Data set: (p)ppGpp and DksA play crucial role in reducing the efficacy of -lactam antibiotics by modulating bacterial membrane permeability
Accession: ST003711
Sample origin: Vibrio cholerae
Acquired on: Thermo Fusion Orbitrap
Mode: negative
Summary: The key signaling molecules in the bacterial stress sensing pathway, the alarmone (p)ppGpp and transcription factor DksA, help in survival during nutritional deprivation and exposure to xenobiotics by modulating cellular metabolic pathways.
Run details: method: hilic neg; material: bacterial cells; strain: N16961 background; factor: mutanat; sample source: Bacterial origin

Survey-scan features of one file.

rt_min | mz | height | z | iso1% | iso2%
7.15 | 140.9794 | 2.7e4 | - | - | -
7.15 | 606.9709 | 2.7e4 | - | - | -
7.15 | 141.2007 | 2.0e4 | - | - | -
7.15 | 748.9453 | 1.9e4 | - | - | -
7.18 | 714.9554 | 4.5e4 | - | - | -
7.18 | 912.9524 | 4.0e4 | - | - | -
7.18 | 725.9877 | 3.8e4 | - | - | -
7.18 | 550.9498 | 3.6e4 | - | - | -
7.18 | 907.9793 | 3.4e4 | - | - | -
7.18 | 747.4884 | 3.4e4 | - | - | -
7.18 | 884.9571 | 2.9e4 | - | - | -
7.18 | 200.9726 | 2.9e4 | - | - | -
7.18 | 141.0535 | 2.7e4 | - | - | -
7.18 | 84.9905 | 2.5e4 | - | - | -
7.18 | 140.9748 | 2.3e4 | - | - | -
7.18 | 647.9723 | 2.2e4 | - | - | -
7.18 | 966.9603 | 2.2e4 | - | - | -
7.18 | 610.9706 | 2.1e4 | - | - | -
7.18 | 822.9848 | 1.9e4 | - | - | -
7.18 | 141.0456 | 1.8e4 | - | - | -
7.21 | 140.9466 | 3.4e4 | - | - | -
7.21 | 359.9983 | 2.8e4 | - | - | -
7.21 | 764.9772 | 2.6e4 | - | - | -
7.21 | 281.9822 | 2.5e4 | - | - | -
7.21 | 127.0189 | 2.4e4 | - | - | -
7.24 | 364.9610 | 5.1e4 | - | - | -
7.24 | 840.9701 | 4.6e4 | - | - | -
7.24 | 967.9695 | 4.0e4 | - | - | -
7.24 | 650.4910 | 3.8e4 | - | - | -
7.24 | 799.9698 | 3.7e4 | - | - | -
7.24 | 623.9823 | 3.5e4 | - | - | -
7.24 | 721.9600 | 3.4e4 | - | - | -
7.24 | 977.0227 | 3.3e4 | - | - | -
7.24 | 628.9824 | 3.2e4 | - | - | -
7.24 | 948.9827 | 3.2e4 | - | - | -
7.24 | 773.9976 | 3.2e4 | - | - | -
7.24 | 763.4633 | 3.2e4 | - | - | -
7.24 | 729.9754 | 2.7e4 | - | - | -
7.24 | 922.9757 | 1.9e4 | - | - | -
7.24 | 141.1197 | 1.6e4 | - | - | -
7.27 | 635.9920 | 5.6e4 | - | - | -
7.27 | 661.9697 | 5.3e4 | - | - | -
7.27 | 803.9628 | 4.6e4 | - | - | -
7.27 | 743.9731 | 4.5e4 | 2 | 47 | -
7.27 | 885.9661 | 4.3e4 | - | - | -
7.27 | 825.9764 | 4.3e4 | - | - | -
7.27 | 878.9611 | 4.0e4 | - | - | -
7.27 | 222.1369 | 3.4e4 | - | - | -
7.27 | 466.3394 | 3.0e4 | - | - | -
7.27 | 829.4928 | 2.4e4 | - | - | -
7.27 | 141.0715 | 1.9e4 | - | - | -
7.27 | 928.0343 | 1.7e4 | - | - | -
7.27 | 805.0292 | 1.5e4 | - | - | -
7.30 | 784.9746 | 5.5e4 | 2 | 49 | -
7.30 | 140.9177 | 5.2e4 | - | - | -
7.30 | 705.9858 | 4.9e4 | 2 | 46 | -
7.30 | 446.9639 | 4.7e4 | - | - | -
7.30 | 910.9932 | 4.1e4 | - | - | -
7.30 | 817.0095 | 4.0e4 | - | - | -
7.30 | 758.9673 | 4.0e4 | - | - | -
7.30 | 144.0243 | 3.7e4 | - | - | -
7.30 | 994.9549 | 3.5e4 | - | - | -
7.30 | 855.4987 | 3.2e4 | - | - | -
7.30 | 937.5024 | 3.0e4 | - | - | -
7.30 | 726.9775 | 3.0e4 | - | - | -
7.30 | 140.9864 | 2.6e4 | - | - | -
7.30 | 226.0276 | 2.3e4 | - | - | -
7.30 | 682.9735 | 2.3e4 | - | - | -
7.30 | 332.0033 | 2.1e4 | - | - | -
7.33 | 669.4796 | 5.5e4 | - | - | -
7.33 | 702.9716 | 4.6e4 | 2 | 48 | -
7.33 | 691.4924 | 4.5e4 | - | - | -
7.33 | 896.5005 | 4.2e4 | - | - | -
7.33 | 685.9762 | 3.5e4 | - | - | -
7.33 | 140.9640 | 3.5e4 | - | - | -
7.33 | 306.4418 | 3.5e4 | - | - | -
7.33 | 971.9975 | 3.2e4 | - | - | -
7.33 | 303.6145 | 3.1e4 | - | - | -
7.33 | 528.9672 | 2.9e4 | - | - | -
7.33 | 182.0128 | 2.8e4 | - | - | -
7.33 | 561.9814 | 2.6e4 | - | - | -
7.33 | 904.9867 | 2.6e4 | - | - | -
7.33 | 579.9666 | 2.5e4 | - | - | -
7.33 | 265.0168 | 2.5e4 | - | - | -
7.33 | 389.0549 | 2.2e4 | - | - | -
7.33 | 992.9968 | 2.1e4 | - | - | -
7.36 | 978.0018 | 5.4e4 | - | - | -
7.36 | 679.0102 | 4.7e4 | - | - | -
7.36 | 866.9780 | 4.4e4 | - | - | -
7.36 | 304.9731 | 4.1e4 | - | - | -
7.36 | 141.0395 | 3.8e4 | - | - | -
7.36 | 869.9921 | 3.5e4 | - | - | -
7.36 | 363.9855 | 3.3e4 | - | - | -
7.36 | 951.9956 | 3.1e4 | - | - | -
7.36 | 223.0509 | 3.0e4 | - | - | -
7.36 | 386.9548 | 2.9e4 | - | - | -
7.36 | 141.0695 | 2.9e4 | - | - | -
7.36 | 412.9919 | 2.7e4 | - | - | -
7.36 | 767.9796 | 2.7e4 | - | - | -
7.36 | 604.0148 | 2.2e4 | - | - | -
